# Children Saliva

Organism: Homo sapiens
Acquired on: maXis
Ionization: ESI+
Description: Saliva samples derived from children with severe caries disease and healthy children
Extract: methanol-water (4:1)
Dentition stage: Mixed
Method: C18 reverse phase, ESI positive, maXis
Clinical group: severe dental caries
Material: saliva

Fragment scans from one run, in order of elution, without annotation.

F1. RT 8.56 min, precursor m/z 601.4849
> 164.9830 224
> 172.1146 71
> 178.9642 71
> 179.0016 449
> 180.9795 54
> 194.9954 115
> 196.9711 132
> 197.0117 131
> 210.9940 54
> 213.0087 180
> 216.9982 53
> 229.0132 84
> 267.0880 58
> 291.1135 58
> 297.1029 59
> 360.1844 56
> 363.1552 53
> 500.4964 56
> 510.3425 54
> 598.4269 90
> 599.5527 117
> 601.4861 999

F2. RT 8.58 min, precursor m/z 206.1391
> 76.0751 323
> 83.0835 812
> 92.0488 853
> 121.0987 833
> 125.0646 333
> 147.0899 853
> 165.0902 999

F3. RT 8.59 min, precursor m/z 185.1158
> 123.1160 447
> 143.1198 323
> 163.9711 309
> 167.1414 257
> 185.1159 999

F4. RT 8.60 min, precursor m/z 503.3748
> 97.0996 134
> 105.0003 639
> 106.0099 118
> 108.0173 129
> 123.0116 98
> 139.1066 119
> 218.1522 143
> 245.1510 215
> 261.1319 113
> 263.1736 219
> 273.1712 106
> 291.1955 168
> 317.1814 291
> 338.2897 152
> 345.2099 278
> 458.3656 148
> 459.3448 108
> 461.3446 146
> 478.3868 116
> 484.4124 125
> 500.3819 100
> 501.3414 999

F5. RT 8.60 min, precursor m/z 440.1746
> 83.0884 177
> 166.9902 170
> 185.1459 75
> 199.9615 241
> 200.9755 122
> 209.2320 87
> 227.1861 76
> 229.1944 83
> 233.2362 113
> 237.1213 107
> 253.9736 121
> 375.3233 67
> 381.0115 65
> 397.2998 89
> 399.3557 106
> 402.3239 76
> 405.3254 84
> 420.3958 63
> 421.4153 107
> 422.3388 79
> 422.3667 66
> 440.1704 999

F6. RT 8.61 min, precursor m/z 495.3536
> 111.1166 215
> 119.0868 240
> 151.1433 173
> 167.1846 264
> 197.2285 164
> 211.2475 308
> 220.2167 229
> 234.2245 201
> 237.1324 999
> 238.1382 326
> 282.2281 169
> 309.1513 504
> 310.1591 296
> 369.2261 190
> 433.2814 185
> 433.3867 190
> 459.4680 224
> 461.4507 257
> 475.4031 356
> 477.4683 220
> 493.3645 308
> 495.3573 569

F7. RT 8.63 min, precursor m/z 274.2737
> 93.0865 143
> 123.1165 67
> 142.0940 109
> 177.1723 152
> 185.0937 93
> 202.0986 96
> 228.1782 99
> 233.1126 136
> 274.2763 999

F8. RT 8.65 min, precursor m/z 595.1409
> 207.0299 160
> 218.1315 96
> 223.0611 342
> 224.0643 106
> 225.0486 114
> 239.0868 187
> 265.0183 97
> 266.9952 149
> 281.0500 444
> 285.0090 115
> 286.0020 112
> 297.0794 374
> 299.0612 529
> 300.0622 227
> 309.3205 92
> 312.3139 91
> 355.0708 999
> 356.0661 342
> 357.0678 136
> 371.0972 221
> 372.1075 97
> 373.0908 94

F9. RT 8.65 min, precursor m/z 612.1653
> 95.0829 116
> 155.1058 139
> 215.1649 121
> 223.0670 520
> 225.0499 260
> 265.0192 310
> 266.9999 230
> 281.0514 999
> 285.0045 136
> 295.0981 121
> 297.0809 684
> 299.0631 732
> 300.0642 220
> 335.2248 137
> 355.0729 805
> 356.0449 124
> 356.0698 167
> 357.0684 171
> 371.1009 119
> 373.0811 310
> 499.0707 134
> 609.4582 143

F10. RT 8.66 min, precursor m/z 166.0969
> 84.0469 268
> 95.0846 235
> 115.9564 225
> 124.0680 180
> 124.0891 274
> 166.0956 999

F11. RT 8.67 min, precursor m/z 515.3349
> 110.0761 46
> 123.1193 39
> 124.1189 39
> 143.1089 81
> 227.2041 36
> 251.0456 213
> 259.2329 43
> 305.2525 45
> 307.1077 51
> 341.2795 37
> 341.3041 66
> 342.3098 53
> 363.1688 210
> 404.1918 38
> 419.2307 49
> 460.2640 45
> 475.3015 158
> 476.3006 109
> 496.4150 46
> 513.3500 69
> 513.4009 36
> 515.3347 999

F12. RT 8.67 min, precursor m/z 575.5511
> 101.0730 92
> 123.1163 209
> 168.0067 52
> 224.1668 100
> 251.0412 75
> 307.1054 86
> 347.1496 57
> 363.1684 156
> 403.1992 79
> 419.2472 72
> 436.4097 81
> 474.4612 56
> 475.0158 102
> 475.3017 100
> 500.4487 142
> 502.4534 246
> 504.4576 57
> 517.3436 156
> 517.3809 81
> 563.0667 122
> 573.5366 284
> 575.5520 999

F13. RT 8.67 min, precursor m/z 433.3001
> 129.1614 115
> 151.1487 171
> 164.9860 249
> 166.9785 141
> 179.0005 295
> 191.1745 231
> 194.9969 445
> 197.0093 281
> 206.2003 134
> 213.0131 161
> 214.0079 259
> 229.0027 172
> 252.0207 165
> 283.0784 214
> 307.3199 151
> 351.1900 124
> 376.3628 115
> 397.3904 131
> 415.2532 150
> 431.1804 405
> 431.3431 385
> 433.2977 999

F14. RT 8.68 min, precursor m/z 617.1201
> 101.0701 136
> 120.9998 128
> 157.0886 144
> 225.2202 130
> 231.1437 142
> 281.1030 175
> 299.0594 142
> 305.2857 140
> 332.2595 140
> 365.1889 146
> 375.0790 178
> 393.3382 205
> 401.2902 144
> 406.2596 251
> 408.3846 142
> 546.3961 230
> 552.3887 148
> 571.3971 165
> 579.4557 134
> 602.4821 144
> 614.4430 372
> 617.1141 999

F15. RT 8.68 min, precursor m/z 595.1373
> 97.0996 338
> 101.0714 302
> 101.1000 341
> 150.1254 338
> 168.0978 366
> 225.0416 380
> 225.0605 289
> 265.0160 500
> 267.0106 334
> 281.0480 348
> 297.0796 999
> 299.0641 524
> 300.0717 672
> 310.3305 401
> 327.3119 503
> 327.3438 383
> 355.0347 281
> 355.0693 988
> 371.0978 433
> 427.3316 327
> 538.3108 289
> 593.4324 310

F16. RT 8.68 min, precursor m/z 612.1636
> 99.0765 347
> 117.1040 343
> 139.1034 301
> 156.0995 390
> 223.0681 528
> 239.0570 386
> 281.0543 802
> 282.0459 590
> 298.0806 544
> 299.0619 463
> 307.2086 382
> 345.0698 332
> 355.0722 999
> 356.0735 409
> 361.2434 312
> 373.1028 355
> 401.9782 285
> 411.1317 320
> 442.3878 293
> 596.1387 293
> 609.4433 312
> 612.1623 467

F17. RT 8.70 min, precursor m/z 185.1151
> 112.0513 226
> 114.0904 179
> 117.9824 148
> 127.9733 176
> 140.0729 203
> 166.1409 165
> 185.1170 999

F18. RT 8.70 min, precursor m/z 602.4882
> 139.9984 107
> 162.9740 120
> 164.9836 119
> 165.9857 105
> 178.9995 297
> 180.9804 180
> 182.9754 138
> 191.1790 109
> 194.9972 229
> 195.9875 129
> 197.0079 146
> 210.9918 179
> 211.9931 125
> 213.0104 173
> 228.9975 205
> 236.0184 156
> 239.1223 156
> 243.1910 106
> 283.1527 164
> 451.3020 107
> 519.3936 109
> 602.4954 999

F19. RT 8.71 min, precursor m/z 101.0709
> 91.5061 151
> 101.0706 999

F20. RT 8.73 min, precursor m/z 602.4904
> 178.9991 999
> 180.9793 180
> 181.9804 183
> 183.0008 270
> 194.9939 346
> 197.0134 416
> 198.9902 162
> 210.9910 505
> 211.9846 237
> 212.1563 173
> 214.0041 155
> 214.9852 178
> 229.0033 219
> 231.9833 152
> 249.0879 167
> 257.2103 191
> 268.0872 219
> 333.1750 261
> 418.2743 213
> 527.4596 175
> 528.4833 199
> 529.4800 170

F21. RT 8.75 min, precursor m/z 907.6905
> 178.9972 220
> 210.9905 158
> 224.9901 178
> 238.9985 147
> 249.0737 108
> 263.1376 97
> 307.2097 234
> 308.2124 134
> 409.1797 100
> 433.2992 999
> 434.2991 341
> 435.2933 128
> 475.3912 205
> 476.4030 90
> 601.4863 847
> 602.4869 508
> 603.4788 143
> 745.5938 231
> 746.5956 181
> 747.5757 100
> 748.5803 139
> 890.6741 94

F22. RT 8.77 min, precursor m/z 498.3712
> 137.0056 25
> 153.0026 26
> 159.0197 421
> 160.0243 38
> 215.0823 999
> 216.0871 158
> 233.0954 25
> 256.1117 45
> 271.1448 710
> 272.1498 81
> 289.1546 31
> 312.1713 51
> 383.2676 59
> 439.3328 697
> 440.3365 182
> 441.3360 21
> 475.4017 42
> 476.3916 28

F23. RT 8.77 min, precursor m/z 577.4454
> 123.1162 165
> 170.1953 57
> 173.0342 60
> 179.0366 56
> 251.0482 78
> 307.1115 241
> 321.2009 55
> 363.1653 229
> 364.1664 81
> 419.2092 64
> 419.2362 90
> 419.2629 76
> 453.3565 68
> 475.2975 336
> 476.3117 116
> 502.4601 148
> 520.3521 460
> 521.3531 209
> 558.4564 76
> 575.3713 70
> 575.5474 953
> 577.4443 999

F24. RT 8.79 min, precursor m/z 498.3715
> 121.0202 28
> 129.0537 33
> 159.0203 374
> 207.1813 30
> 215.0839 999
> 215.1248 28
> 216.0862 141
> 217.0973 40
> 223.1231 32
> 256.1138 25
> 271.1151 38
> 271.1446 409
> 272.1472 102
> 289.1508 43
> 383.2665 62
> 439.3305 577
> 439.3816 43
> 440.3398 116
> 453.3480 45
> 454.3585 26
> 475.3938 103
> 476.4065 44

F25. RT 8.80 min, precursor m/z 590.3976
> 97.1014 71
> 153.1684 43
> 187.0277 46
> 203.0928 48
> 205.2170 52
> 238.1815 42
> 251.0481 158
> 307.0766 68
> 307.1100 229
> 363.1743 478
> 364.1726 114
> 419.2337 506
> 420.2331 156
> 475.2988 999
> 476.3047 137
> 477.2990 43
> 515.4542 54
> 516.4794 87
> 517.3293 40
> 571.4214 41
> 587.5534 109
> 588.5540 87

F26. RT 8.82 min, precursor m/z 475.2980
> 110.0883 108
> 118.9981 122
> 172.0238 122
> 205.0902 143
> 223.1227 114
> 225.1244 136
> 239.1221 114
> 251.0455 962
> 252.0455 100
> 253.0407 178
> 306.1565 117
> 307.1090 707
> 308.1113 183
> 363.1712 999
> 364.1861 476
> 397.3805 170
> 419.2376 701
> 420.2430 172
> 421.2387 108
> 441.4451 100
> 473.3441 176
> 475.3008 966

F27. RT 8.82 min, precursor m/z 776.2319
> 223.0628 254
> 224.0669 117
> 267.0002 247
> 281.0487 351
> 285.0083 250
> 297.0832 178
> 299.0615 209
> 300.0620 127
> 341.0167 278
> 355.0683 717
> 357.0662 191
> 359.0298 147
> 371.0989 999
> 372.0988 148
> 429.0844 326
> 445.1192 391
> 446.1233 156
> 447.1115 136
> 503.1052 192
> 772.6810 248
> 773.6791 152
> 776.2305 138

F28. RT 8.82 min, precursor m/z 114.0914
> 86.0620 92
> 114.0918 999

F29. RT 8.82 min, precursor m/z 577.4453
> 123.1126 51
> 289.1759 48
> 296.3036 62
> 310.2063 48
> 409.4081 56
> 447.4243 49
> 489.2556 54
> 502.4567 235
> 502.5224 49
> 503.4676 115
> 519.3797 48
> 520.3583 141
> 521.3625 62
> 537.3456 58
> 543.3876 50
> 543.4643 59
> 574.5317 83
> 575.3758 57
> 575.4922 90
> 575.5493 968
> 575.6474 53
> 577.4443 999

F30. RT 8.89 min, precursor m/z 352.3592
> 94.0723 32
> 97.0963 50
> 109.0978 59
> 269.2260 28
> 330.7435 23
> 332.3319 10
> 350.1346 22
> 352.3597 999

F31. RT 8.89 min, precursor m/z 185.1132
> 111.0581 334
> 117.9723 212
> 130.1207 266
> 158.1174 352
> 163.0022 356
> 185.1153 999

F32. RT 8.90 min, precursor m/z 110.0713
> 90.5109 94
> 98.5152 189
> 99.5133 169
> 110.0719 999

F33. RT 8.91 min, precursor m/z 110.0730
> 75.0653 145
> 110.0708 999

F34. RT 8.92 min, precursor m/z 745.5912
> 101.0936 369
> 149.0487 300
> 210.9870 429
> 224.9892 550
> 226.9867 806
> 237.1074 248
> 238.9754 248
> 239.0023 537
> 255.0025 234
> 256.9753 580
> 301.1977 248
> 323.0950 580
> 339.0980 275
> 341.0670 231
> 593.3845 303
> 663.4670 256
> 677.4855 429
> 701.4382 228
> 702.4370 234
> 742.6587 286
> 743.6649 228
> 745.5834 999

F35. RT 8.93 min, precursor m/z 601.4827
> 127.1158 88
> 177.0885 268
> 179.0003 183
> 195.9923 88
> 197.0069 131
> 207.0955 225
> 210.9878 117
> 213.0048 108
> 214.0022 99
> 228.9944 117
> 232.9964 96
> 267.0862 81
> 281.1053 157
> 283.1525 235
> 345.2970 75
> 359.1956 118
> 563.3609 81
> 569.3905 73
> 599.0778 80
> 599.4734 105
> 599.5419 101
> 601.4830 999

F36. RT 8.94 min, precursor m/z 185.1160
> 126.0537 296
> 128.9686 154
> 163.1142 405
> 185.1121 999

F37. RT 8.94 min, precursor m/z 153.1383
> 152.0858 151
> 153.0672 100
> 153.1140 101
> 153.1400 999

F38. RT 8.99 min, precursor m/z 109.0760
> 109.0520 155
> 109.0746 999

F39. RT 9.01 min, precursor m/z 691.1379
> 149.0410 34
> 163.0883 41
> 223.0727 37
> 225.0446 61
> 266.9949 60
> 267.9994 39
> 281.0590 50
> 283.0507 47
> 289.0119 36
> 299.0844 44
> 329.3213 37
> 343.0128 44
> 355.0625 63
> 356.0656 81
> 357.0694 105
> 371.0998 75
> 372.0992 41
> 431.0866 45
> 432.1024 34
> 688.1751 82
> 689.1738 99
> 691.1409 999

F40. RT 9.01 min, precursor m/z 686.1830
> 177.1338 95
> 207.0298 203
> 223.0652 512
> 224.0644 125
> 225.0425 240
> 267.0034 189
> 281.0504 691
> 282.0507 186
> 285.0085 168
> 297.0827 270
> 299.0616 606
> 300.0632 96
> 341.0157 177
> 355.0736 825
> 356.0674 381
> 357.0652 151
> 359.0242 131
> 371.1022 999
> 372.1093 148
> 373.0832 231
> 429.0927 264
> 686.1744 771

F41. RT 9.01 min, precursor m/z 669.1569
> 191.1800 66
> 223.0605 108
> 223.0827 69
> 225.0460 81
> 266.9993 377
> 281.0480 211
> 283.0478 63
> 285.0075 295
> 287.0209 98
> 297.0829 218
> 298.0909 112
> 299.0609 128
> 341.0208 142
> 355.0708 999
> 356.0670 346
> 357.0727 200
> 359.0319 144
> 371.1024 515
> 373.1068 206
> 374.0986 142
> 430.0854 72
> 430.1093 74

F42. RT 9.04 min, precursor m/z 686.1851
> 207.0271 169
> 211.0086 110
> 223.0656 522
> 225.0433 268
> 266.9933 457
> 281.0479 370
> 283.0513 138
> 285.0057 141
> 286.0052 102
> 297.0790 275
> 298.0822 146
> 299.0580 439
> 342.0257 113
> 343.0131 122
> 355.0724 814
> 356.0731 324
> 357.0664 166
> 371.0977 999
> 372.1049 306
> 373.0939 184
> 429.0854 249
> 686.1863 695

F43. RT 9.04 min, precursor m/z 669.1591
> 223.0654 110
> 224.0651 129
> 225.0423 134
> 265.0200 134
> 266.9979 191
> 267.9983 82
> 281.0490 383
> 282.0474 124
> 285.0096 190
> 297.0832 147
> 299.0626 175
> 341.0169 143
> 355.0700 999
> 356.0703 323
> 357.0665 147
> 371.0979 481
> 372.1019 94
> 373.0952 124
> 429.0880 232
> 430.0778 72
> 445.1150 70
> 643.5983 95

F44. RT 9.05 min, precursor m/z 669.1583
> 223.0709 121
> 225.0626 76
> 265.0185 84
> 266.9951 218
> 267.9971 139
> 281.0479 295
> 283.0305 81
> 285.0089 185
> 297.0731 121
> 298.0799 72
> 299.0585 246
> 301.0525 79
> 355.0681 999
> 356.0742 139
> 357.0638 221
> 371.1013 420
> 372.1108 173
> 373.0916 79
> 391.3047 77
> 429.0828 350
> 643.5771 99
> 645.5834 96

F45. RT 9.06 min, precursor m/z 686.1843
> 135.1185 237
> 223.0621 432
> 225.0461 390
> 226.0353 370
> 266.9996 386
> 268.9839 250
> 270.9708 228
> 281.0475 348
> 283.0512 228
> 285.0109 272
> 286.0024 300
> 297.0817 430
> 299.0608 467
> 341.0137 421
> 355.0693 999
> 356.0684 263
> 357.0685 405
> 371.0985 335
> 372.0979 361
> 373.0972 335
> 429.0909 397
> 686.1862 480

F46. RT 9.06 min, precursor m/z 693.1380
> 189.1640 77
> 217.2048 71
> 256.2810 62
> 270.9679 88
> 301.0630 65
> 311.3060 93
> 331.1760 46
> 355.2888 58
> 361.0590 66
> 372.0967 62
> 373.1078 85
> 413.3959 67
> 417.2184 47
> 440.3097 53
> 507.2673 69
> 553.3882 85
> 665.4406 47
> 671.4180 69
> 689.4656 60
> 690.4070 58
> 691.1417 999
> 691.5097 52

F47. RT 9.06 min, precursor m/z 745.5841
> 223.0639 136
> 224.9887 280
> 225.0719 160
> 245.1456 196
> 252.9758 170
> 256.9868 267
> 265.1973 143
> 281.0532 249
> 301.0508 182
> 311.0851 144
> 340.0888 191
> 355.0696 162
> 371.0962 167
> 393.1784 138
> 415.0382 189
> 489.0532 186
> 495.2515 141
> 506.0936 153
> 531.4114 148
> 663.4680 244
> 741.4888 136
> 745.5822 999

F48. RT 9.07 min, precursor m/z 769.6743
> 162.9708 16
> 164.9851 68
> 166.9802 13
> 179.0004 214
> 179.9974 17
> 180.9820 48
> 194.9959 107
> 196.9769 26
> 197.0117 80
> 198.0170 15
> 210.9905 57
> 213.0029 30
> 214.0027 18
> 214.9861 14
> 229.0035 42
> 230.0004 19
> 263.1020 16
> 281.1046 23
> 435.2818 32
> 766.8134 23
> 767.8090 23
> 769.6719 999

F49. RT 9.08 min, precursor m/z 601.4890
> 164.9867 325
> 167.9903 95
> 178.9997 306
> 187.0214 97
> 195.9933 112
> 198.9868 112
> 213.0029 169
> 214.9844 96
> 244.1691 116
> 250.0808 113
> 251.0737 96
> 281.1035 194
> 283.0880 95
> 340.2775 97
> 350.2139 97
> 356.0777 101
> 361.1626 105
> 449.2893 109
> 544.3895 109
> 599.4645 125
> 599.4990 147
> 601.4865 999

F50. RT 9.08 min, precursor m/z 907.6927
> 101.0900 79
> 164.9868 136
> 178.9990 331
> 210.9937 79
> 240.0028 122
> 249.0868 160
> 254.9966 91
> 281.1066 88
> 283.0854 80
> 307.2177 104
> 433.2990 779
> 434.3062 239
> 435.3055 77
> 475.3981 196
> 476.3984 103
> 601.4861 999
> 602.4877 607
> 603.4705 96
> 745.5970 155
> 746.5837 167
> 889.6870 104
> 891.6826 89

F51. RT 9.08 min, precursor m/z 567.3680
> 217.0850 60
> 277.1830 72
> 282.2775 970
> 283.1415 94
> 283.2849 126
> 297.2527 72
> 299.3099 83
> 309.3247 178
> 310.3081 455
> 311.3110 144
> 327.3381 118
> 328.3389 71
> 329.1716 105
> 330.1660 109
> 413.3907 95
> 437.2385 68
> 531.3937 75
> 564.6083 102
> 565.4079 124
> 565.4578 118
> 565.5684 999
> 567.3652 720

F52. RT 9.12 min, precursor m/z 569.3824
> 104.9798 57
> 113.0736 39
> 120.9967 62
> 271.1365 51
> 282.2938 63
> 283.2773 41
> 287.2552 46
> 311.3136 127
> 312.3227 46
> 327.2520 72
> 381.3217 51
> 401.2177 38
> 402.2000 62
> 414.8999 57
> 504.5221 38
> 521.4834 50
> 566.5823 52
> 566.6098 55
> 567.3687 71
> 567.4492 122
> 567.5879 49
> 569.3835 999

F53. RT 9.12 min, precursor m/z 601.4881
> 101.0723 94
> 164.9957 115
> 178.9993 430
> 194.9970 92
> 197.0105 112
> 213.0037 169
> 214.9888 125
> 227.1814 94
> 229.0006 255
> 267.0897 133
> 271.1133 85
> 291.1513 91
> 363.2155 109
> 382.9821 89
> 528.4738 119
> 531.4178 211
> 532.4022 104
> 581.4920 94
> 599.4194 143
> 599.4825 176
> 599.5284 129
> 601.4854 999

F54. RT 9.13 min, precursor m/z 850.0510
> 149.0410 102
> 175.1319 75
> 192.9793 89
> 281.0461 102
> 282.0572 95
> 297.0761 173
> 299.0534 108
> 299.0710 76
> 319.8578 76
> 321.2444 110
> 355.0667 278
> 371.0985 236
> 372.0950 148
> 444.9208 89
> 445.1335 121
> 504.1166 75
> 543.9610 207
> 583.9789 89
> 607.9843 97
> 807.9996 999
> 809.0023 171
> 850.0422 259

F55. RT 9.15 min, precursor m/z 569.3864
> 97.1034 129
> 151.0673 154
> 171.0255 112
> 228.1219 146
> 259.9867 101
> 273.1833 159
> 283.2762 154
> 300.3072 151
> 309.3241 95
> 311.3185 198
> 320.3381 103
> 325.0938 134
> 327.2322 95
> 329.1575 140
> 401.1909 180
> 507.4105 100
> 566.3940 154
> 566.5582 163
> 567.4012 696
> 567.4686 235
> 567.5893 152
> 569.3845 999

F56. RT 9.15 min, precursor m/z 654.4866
> 113.0558 189
> 124.0882 426
> 125.0734 300
> 178.0840 174
> 207.0950 313
> 240.1299 227
> 283.1563 278
> 350.2811 126
> 355.2352 116
> 412.4448 247
> 531.4115 999
> 532.4119 252
> 532.4437 114
> 538.5532 149
> 545.4245 184
> 563.0659 214
> 594.3969 149
> 595.4371 141
> 612.5433 161
> 635.3876 131
> 651.4725 134
> 652.3964 209

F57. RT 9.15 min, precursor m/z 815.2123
> 207.0318 95
> 221.0843 116
> 225.0434 121
> 239.0951 169
> 265.0208 74
> 281.0529 170
> 285.0070 118
> 299.0589 497
> 326.9657 100
> 355.0700 999
> 356.0699 424
> 357.0695 183
> 359.0300 80
> 373.0798 113
> 400.9805 119
> 429.0888 118
> 503.1084 189
> 504.1100 101
> 505.0999 76
> 577.1343 88
> 770.6746 122
> 771.6747 112

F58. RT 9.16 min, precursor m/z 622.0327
> 95.0598 51
> 162.0316 45
> 187.1890 44
> 227.9257 51
> 249.2592 46
> 262.2592 73
> 274.9348 82
> 287.9409 47
> 331.9489 76
> 351.9519 57
> 373.9663 96
> 455.9815 65
> 475.9823 50
> 476.9939 54
> 536.3192 47
> 540.0035 191
> 547.4089 48
> 553.3846 51
> 567.3774 47
> 619.5937 68
> 620.4277 77
> 622.0267 999

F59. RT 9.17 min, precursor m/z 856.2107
> 165.1338 69
> 223.0590 84
> 225.0576 133
> 253.0274 96
> 266.9971 86
> 287.0117 70
> 300.0703 122
> 301.0798 61
> 343.0158 105
> 355.0716 234
> 356.0723 258
> 357.0677 152
> 358.0609 128
> 359.0389 78
> 371.1086 116
> 445.1227 94
> 519.1336 58
> 853.2564 143
> 853.8145 62
> 853.8622 60
> 854.6803 61
> 856.2075 999

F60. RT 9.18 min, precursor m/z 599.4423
> 113.0680 109
> 140.0819 118
> 164.9884 138
> 179.0013 231
> 180.9810 193
> 187.0921 127
> 195.9934 179
> 200.0004 145
> 225.0765 118
> 229.0041 176
> 249.0817 151
> 274.1462 114
> 401.2279 200
> 415.2446 402
> 471.3024 771
> 527.3671 515
> 528.3602 114
> 531.4166 440
> 532.4067 314
> 583.4268 999
> 584.4380 407
> 596.5378 107

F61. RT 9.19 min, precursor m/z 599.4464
> 101.0714 209
> 123.1159 108
> 178.9982 129
> 195.0018 103
> 229.0035 99
> 230.0018 105
> 245.1958 124
> 286.2341 107
> 291.1975 211
> 297.0943 100
> 415.2401 164
> 416.2370 108
> 469.2872 278
> 471.2963 398
> 472.3008 126
> 527.3840 336
> 531.4067 256
> 532.4096 248
> 581.4066 119
> 583.4225 999
> 584.4266 233
> 597.4105 114

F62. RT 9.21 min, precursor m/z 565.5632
> 113.0728 145
> 177.1275 81
> 178.0895 67
> 184.1310 92
> 224.1967 67
> 239.1658 100
> 282.2743 308
> 283.2836 117
> 299.2997 128
> 309.3272 115
> 310.3102 340
> 311.3049 109
> 327.1915 65
> 327.3612 63
> 393.3580 81
> 507.2884 76
> 508.4747 58
> 519.4732 131
> 531.4101 173
> 562.4913 70
> 563.3688 99
> 565.5597 999

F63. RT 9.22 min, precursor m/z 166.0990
> 81.0712 195
> 123.0603 119
> 124.1156 149
> 125.0681 119
> 125.0780 125
> 147.0864 134
> 166.0965 999
